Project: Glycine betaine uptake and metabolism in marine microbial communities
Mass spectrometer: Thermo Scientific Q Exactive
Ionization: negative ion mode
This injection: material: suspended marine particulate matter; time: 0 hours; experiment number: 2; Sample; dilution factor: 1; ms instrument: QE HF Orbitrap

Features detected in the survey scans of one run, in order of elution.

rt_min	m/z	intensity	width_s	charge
12.61	61.0079	1.7e5	4	-
12.61	322.9190	1.1e5	9	-
12.63	100.9845	3.3e5	176	-
12.63	122.9664	1.2e5	10	-
12.64	246.9300	3.1e5	17	-
12.64	114.0186	2.2e5	74	-
12.64	97.0396	1.7e5	9	-
12.64	72.0079	1.6e5	28	-
12.64	96.0080	9.6e4	6	-
12.66	61.0046	2.9e5	24	-
12.66	76.9688	1.5e5	4	-
12.66	190.9745	1.2e5	20	-
12.69	118.0400	5.3e5	6	-
12.69	202.0730	1.6e5	6	-
12.69	213.0885	1.5e5	6	-
12.69	144.0558	1.4e5	6	-
12.69	96.0556	1.3e5	5	-
12.70	163.0617	6.3e5	7	-
12.70	157.0512	4.6e5	5	-
12.70	81.0446	3.8e5	33	-
12.70	171.0669	3.8e5	11	-
12.70	150.0665	3.7e5	9	-
12.70	107.0433	3.5e5	11	-
12.70	122.0349	3.4e5	9	-
12.70	175.0620	3.3e5	4	-
12.70	162.0666	2.9e5	6	-
12.70	189.0777	2.5e5	6	-
12.70	198.0780	2.3e5	18	-
12.70	173.0825	1.7e5	18	-
12.70	173.0460	1.4e5	8	-
12.70	121.0396	1.3e5	8	-
12.70	256.9466	9.6e4	8	-
12.72	61.0269	3.0e5	16	-
12.72	149.0460	2.0e5	19	-
12.72	125.0345	1.6e5	14	-
12.75	416.1452	2.0e5	8	-
12.75	129.0911	1.8e5	27	-
12.77	352.1463	4.7e5	14	-
12.77	138.0663	2.3e5	32	-
12.77	137.0346	2.0e5	11	-
12.77	375.1189	1.4e5	14	-
12.77	105.9347	1.1e5	11	-
12.78	227.9309	2.3e5	31	-
12.78	61.9983	2.2e5	12	-
12.78	171.1384	1.8e5	60	-
12.78	100.0029	1.3e5	8	-
12.80	134.9809	1.1e5	15	-
12.81	61.0269	3.6e5	24	-
12.83	61.0166	7.0e5	12	-
12.83	60.9665	6.6e5	11	-
12.83	80.0105	2.2e5	35	-
12.85	65.0133	6.5e5	10	-
12.85	92.0242	6.2e5	6	-
12.85	68.0130	5.6e5	12	-
12.85	123.0553	4.8e5	10	-
12.85	82.0286	4.6e5	14	-
12.85	111.0553	3.8e5	16	-
12.85	110.0348	3.4e5	10	-
12.85	122.0345	3.4e5	5	-
12.85	124.0506	2.8e5	6	-
12.85	111.0189	1.9e5	14	-
12.85	97.0396	1.7e5	7	-
12.85	161.0825	1.4e5	4	-
12.85	100.0393	1.2e5	15	-
12.85	198.9555	1.0e5	10	-
12.86	171.0668	5.7e5	5	-
12.86	118.0400	5.4e5	7	-
12.86	136.0506	4.8e5	10	-
12.86	105.0447	4.7e5	6	-
12.86	189.0776	2.2e5	12	-
12.86	162.0666	1.9e5	10	-
12.86	76.9688	1.6e5	7	-
12.88	120.0556	6.4e5	5	-
12.88	130.0401	6.1e5	6	-
12.88	121.0509	5.9e5	5	-
12.88	159.0668	5.0e5	5	-
12.88	134.0350	4.9e5	7	-
12.88	157.0511	4.3e5	7	-
12.88	122.0349	4.3e5	3	-
12.88	133.0510	3.9e5	8	-
12.88	172.0621	3.2e5	6	-
12.88	177.0776	2.6e5	8	-
12.88	202.0730	2.6e5	4	-
12.88	144.0558	2.3e5	6	-
12.88	146.0715	2.0e5	18	-
12.89	103.0025	3.9e5	16	-
12.89	138.0187	1.9e5	66	-
12.94	60.9567	3.8e5	57	-
12.97	304.9207	1.6e5	45	-
12.99	337.9065	4.7e5	40	-
12.99	107.0240	2.9e5	13	-
12.99	115.0025	1.4e5	12	-
12.99	198.0780	1.2e5	4	-
13.00	280.9057	2.2e5	44	-
13.02	133.9841	1.1e5	21	-
13.04	111.0552	8.8e4	6	-
13.05	173.9770	1.1e5	7	-
13.07	88.0028	1.3e5	8	-
13.10	61.0359	3.8e5	21	-
13.10	148.9610	3.1e5	52	-
13.10	134.9809	1.5e5	23	-
13.13	105.9348	1.3e5	23	-
13.15	256.9112	1.9e5	27	-
13.15	222.9146	1.8e5	34	-
13.16	136.0506	6.0e5	13	-
13.16	131.0354	5.7e5	8	-
13.16	248.9223	2.0e5	27	-
13.16	121.0396	1.3e5	7	-
13.18	338.8959	1.5e5	11	-
13.18	135.9442	1.1e5	10	-
13.19	66.0086	3.9e5	7	-
13.19	132.9833	3.7e5	95	-
13.19	90.0086	3.3e5	7	-
13.19	108.0192	2.8e5	5	-
13.19	125.0346	1.7e5	6	-
13.19	93.0083	1.7e5	6	-
13.21	96.9589	1.3e5	7	-
13.21	128.0344	1.0e5	8	-
13.23	144.0558	2.1e5	6	-
13.23	97.0396	1.5e5	7	-
13.24	95.0240	3.6e5	9	-
13.24	61.0269	3.5e5	27	-
13.24	60.9793	2.5e5	36	-
13.24	265.9102	1.9e5	11	-
13.26	60.9575	2.1e5	9	-
13.26	96.0080	1.7e5	21	-
13.27	80.9156	1.6e5	7	-
13.32	112.9981	1.7e5	9	-
13.34	272.9246	1.5e5	26	-
13.35	60.9666	6.1e5	12	-
13.35	61.9983	2.2e5	7	-
13.37	130.0401	5.5e5	4	-
13.37	118.0400	5.3e5	6	-
13.37	120.0557	5.1e5	9	-
13.37	134.0351	5.0e5	5	-
13.37	171.0670	4.5e5	5	-
13.37	133.0510	4.4e5	5	-
13.37	186.0780	4.0e5	7	-
13.37	162.0666	2.2e5	8	-
13.37	173.0826	2.0e5	8	-
13.37	88.0028	1.8e5	26	-
13.37	121.0397	1.7e5	8	-
13.37	256.9468	1.6e5	16	-
13.37	173.0461	1.3e5	8	-
13.41	116.9334	1.0e5	5	-
13.43	116.9275	5.2e5	42	-
13.43	238.9486	2.8e5	81	-
13.45	76.9902	2.6e5	32	-
13.45	227.9344	1.5e5	8	-
13.46	171.9906	4.2e5	10	-
13.46	87.0076	2.5e5	27	-
13.46	190.9744	1.7e5	11	-
13.48	61.0169	5.8e5	7	-
13.48	172.9761	2.8e5	54	-
13.48	61.0100	1.6e5	8	-
13.51	60.9668	4.6e5	6	-
13.54	100.0393	1.0e5	8	-
13.56	96.9687	5.4e5	55	-
13.56	210.0591	2.1e5	28	-
13.56	117.0184	1.2e5	20	-
13.57	180.9574	4.1e5	58	-
13.57	60.9572	2.6e5	20	-
13.61	116.9275	5.4e5	23	-
13.61	188.9538	1.9e5	52	-
13.61	80.9155	1.2e5	8	-
13.62	130.0401	6.9e5	6	-
13.62	148.0508	6.5e5	8	-
13.62	120.0557	6.3e5	5	-
13.62	163.0618	6.1e5	21	-
13.62	122.0349	5.9e5	12	-
13.62	118.0400	5.8e5	8	-
13.62	121.0509	5.7e5	5	-
13.62	171.0669	5.3e5	8	-
13.62	186.0780	4.9e5	7	-
13.62	150.0664	4.7e5	8	-
13.62	133.0510	4.4e5	7	-
13.62	175.0620	3.7e5	9	-
13.62	147.0667	3.6e5	8	-
13.62	189.0776	3.5e5	13	-
13.62	216.0889	1.9e5	9	-
13.62	162.9593	1.6e5	50	-
13.64	129.0911	1.6e5	33	-
13.65	60.9793	2.9e5	28	-
13.67	162.0666	2.5e5	20	-
13.68	101.0233	1.4e5	32	-
13.68	87.0188	1.4e5	38	-
13.68	85.0283	1.1e5	11	-
13.70	80.0106	1.7e5	11	-
13.71	61.9989	1.7e5	8	-
13.73	111.0553	2.8e5	17	-
13.73	129.0547	1.4e5	14	-
13.73	100.0393	1.1e5	9	-
13.75	60.8695	7.1e5	16	-
13.75	61.0270	3.3e5	23	-
13.75	114.0185	1.4e5	25	-
13.76	68.0130	7.1e5	13	-
13.76	136.0507	5.4e5	13	-
13.76	190.0730	1.5e5	8	-
13.76	172.0622	1.3e5	8	-
13.76	146.0714	8.3e4	6	-
13.79	176.9320	2.7e5	9	-
13.79	242.9043	1.0e5	8	-
13.82	82.0287	4.8e5	16	-
13.82	367.0362	2.4e5	12	-
13.82	171.1385	1.3e5	7	-
13.84	142.9723	3.7e5	7	-
13.86	336.8597	1.7e5	7	-
13.89	152.9167	6.0e5	7	-
13.90	92.0242	5.1e5	17	-
13.90	217.8971	2.5e5	5	-
13.92	131.0353	5.5e5	5	-
13.92	213.0731	2.8e5	23	-
13.92	249.9702	2.4e5	9	-
13.96	314.8769	7.3e5	13	-
13.96	227.9292	4.9e5	18	-
13.96	174.9367	4.0e5	9	-
13.98	158.0074	5.8e5	7	-
13.98	218.9048	4.5e5	12	-
13.98	227.9329	4.3e5	14	-
13.98	81.9520	4.2e5	13	-
13.98	198.9269	3.4e5	14	-
13.98	194.2285	2.0e5	9	-
13.99	60.9566	4.0e5	45	-
13.99	95.9510	3.9e5	17	-
14.01	86.0236	4.3e5	20	-
14.01	88.0028	3.9e5	32	-
14.01	412.8317	3.4e5	12	-
14.03	61.0174	4.9e5	13	-
14.03	332.8378	2.9e5	7	-
14.03	390.8626	2.8e5	10	-
14.03	195.6293	2.2e5	10	-
14.04	198.9185	3.6e5	15	-
14.04	100.9591	3.3e5	14	-
14.04	218.8938	3.2e5	19	-
14.06	232.8744	5.1e5	21	-
14.06	98.9657	2.7e5	10	-
14.06	137.9398	2.6e5	26	-
14.09	138.9367	2.6e5	14	-
14.11	97.0084	5.8e5	16	-
14.11	82.0286	5.6e5	11	-
14.11	81.0446	5.0e5	5	-
14.11	117.0185	2.6e5	15	-
14.12	61.0270	3.6e5	28	-
14.12	123.9009	2.2e5	11	-
14.12	138.0187	2.0e5	10	-
14.12	217.8970	1.8e5	11	-
14.14	171.1383	1.8e5	13	-
14.15	103.9978	5.0e5	70	-
14.15	96.7139	4.5e5	6	-
14.15	226.0542	4.4e5	36	-
14.17	112.9982	1.7e5	25	-
14.19	60.8695	7.2e5	15	-
14.19	143.1068	3.2e5	24	-
14.19	72.0079	2.0e5	33	-
14.22	115.0753	3.9e5	31	-
14.25	215.0739	2.2e5	187	-
14.28	115.0753	4.1e5	18	-
14.28	336.8594	2.7e5	14	-
14.28	115.0390	2.1e5	12	-
14.28	114.9352	1.7e5	34	-
14.28	199.1699	1.5e5	17	-
14.28	129.0547	1.0e5	9	-
14.30	114.0186	1.9e5	17	-
14.30	196.8850	1.9e5	10	-
14.32	111.0553	2.4e5	21	-
14.33	238.8786	1.7e5	10	-
14.35	61.0270	3.0e5	7	-
14.35	108.0556	1.4e5	9	-
14.35	134.0714	1.3e5	10	-
14.35	110.0430	1.1e5	10	-
14.36	99.0189	2.7e5	14	-
14.36	227.9279	2.2e5	18	-
14.36	61.9983	2.1e5	9	-
14.36	176.9320	2.0e5	21	-
14.36	89.0232	1.4e5	8	-
14.38	87.0076	2.2e5	26	-
14.38	87.0187	1.5e5	16	-
14.39	98.9657	2.2e5	21	-
14.39	214.0813	2.2e5	10	-
14.39	111.0189	1.6e5	20	-
14.41	82.0399	5.8e5	12	-
14.41	92.0242	5.7e5	15	-
14.41	148.0508	5.1e5	15	-
14.41	130.0401	4.9e5	10	-
14.41	122.0349	4.8e5	7	-
14.41	95.0239	3.7e5	10	-
14.41	66.0086	3.3e5	12	-
14.41	107.0433	3.3e5	10	-
14.41	108.0192	3.1e5	15	-
14.41	65.9972	2.7e5	10	-
14.41	125.0346	2.5e5	11	-
14.41	97.0396	1.9e5	19	-
14.41	137.0348	1.7e5	20	-
14.41	161.0826	1.3e5	11	-
14.41	113.0346	1.1e5	10	-
14.43	131.0354	6.5e5	7	-
14.43	134.0350	4.8e5	22	-
14.43	105.0447	4.4e5	18	-
14.43	93.0082	2.3e5	12	-
14.43	161.0460	1.8e5	7	-
14.43	146.0351	1.6e5	20	-
14.43	146.0714	1.6e5	26	-
14.43	166.0615	1.3e5	11	-
14.44	116.9275	5.4e5	40	-
14.44	80.0106	1.2e5	8	-
14.44	80.9156	1.1e5	8	-
14.46	163.0618	6.1e5	12	-
14.46	175.0619	5.2e5	13	-
14.46	157.0512	5.0e5	11	-
14.46	133.0510	4.7e5	15	-
14.46	90.0086	3.6e5	9	-
14.46	186.0780	3.2e5	14	-
14.46	172.0622	2.8e5	11	-
14.46	202.0731	2.8e5	7	-
14.46	189.0776	2.8e5	13	-
14.46	198.0781	2.5e5	14	-
14.46	177.0775	2.4e5	14	-
14.46	144.0558	2.3e5	16	-
14.46	201.0778	1.9e5	7	-
14.46	249.9703	1.6e5	144	-
14.46	133.0397	1.5e5	6	-
14.46	173.0826	1.5e5	16	-
14.46	160.0621	1.4e5	11	-
14.46	158.0466	1.4e5	11	-
14.46	216.0889	1.3e5	25	-
14.46	173.0462	1.3e5	20	-
14.46	128.9670	1.2e5	10	-
14.48	120.0557	5.7e5	19	-
14.48	136.0507	5.3e5	15	-
14.48	147.0667	2.7e5	18	-
14.48	138.0663	2.4e5	16	-
14.51	96.0556	1.2e5	22	-
14.51	165.0775	1.1e5	8	-
14.51	129.0911	1.1e5	13	-
14.51	94.9919	1.0e5	13	-
14.53	187.0619	1.5e5	25	-
14.53	191.0935	1.2e5	10	-
14.53	123.0190	1.1e5	11	-
14.53	191.0571	1.0e5	9	-
14.54	61.0167	5.2e5	16	-
14.54	60.9568	2.9e5	20	-
14.56	61.0174	4.6e5	4	-
14.56	159.0668	3.4e5	26	-
14.57	96.0080	1.1e5	13	-
14.59	190.0730	1.5e5	20	-
14.59	225.0894	1.4e5	6	-
14.59	141.0006	1.0e5	24	-
14.62	60.8695	7.0e5	10	-
14.64	63.9995	1.6e5	9	-
14.64	80.9156	7.6e4	11	-
14.65	242.9043	1.5e5	22	-
14.65	173.0824	1.1e5	17	-
14.65	162.9593	1.0e5	16	-
14.70	214.9335	9.4e4	8	-
14.72	158.9338	9.6e4	9	-
14.73	134.9809	1.4e5	31	-
14.73	256.9110	1.4e5	21	-
14.73	137.9396	9.5e4	9	-
14.77	61.0271	2.9e5	9	-
14.77	117.9276	9.6e4	9	-
14.78	339.9045	1.9e5	30	-
14.80	60.8695	5.9e5	9	-
14.80	222.9148	1.6e5	11	-
14.81	114.9350	1.8e5	9	-
14.84	60.9667	5.8e5	10	-
14.84	120.0191	6.9e4	7	-
14.86	240.8709	1.5e5	18	-
14.88	60.9567	3.3e5	34	-
14.88	61.0086	1.3e5	10	-
14.88	272.9244	1.3e5	29	-
14.88	103.0025	6.3e4	6	-
14.89	206.9521	1.6e5	37	-
14.91	188.9539	1.5e5	46	-
14.91	304.9207	1.3e5	8	-
14.92	90.0086	4.4e5	16	-
14.92	93.0083	2.3e5	18	-
14.95	80.9156	1.5e5	10	-
14.95	190.9744	1.4e5	29	-
14.95	133.9841	1.4e5	11	-
14.95	88.0028	1.2e5	10	-
14.97	80.0105	1.5e5	61	-
14.97	101.0233	1.3e5	11	-
14.97	228.9320	8.8e4	5	-
14.99	138.0663	2.1e5	30	-
14.99	160.0508	1.9e5	20	-
14.99	187.0620	1.7e5	12	-
14.99	134.0714	1.4e5	9	-
15.00	171.1383	1.6e5	9	-
15.00	116.9333	7.8e4	9	-
15.02	121.0396	2.8e5	11	-
15.02	146.0715	2.0e5	20	-
15.02	173.0825	1.7e5	10	-
15.02	216.0889	1.6e5	19	-
15.02	202.0732	1.6e5	29	-
15.02	201.0778	1.6e5	14	-
15.02	146.0351	1.5e5	18	-
15.02	196.0623	1.4e5	7	-
15.02	96.0080	9.5e4	8	-
15.04	107.0240	3.5e5	15	-
15.04	97.0396	2.0e5	22	-
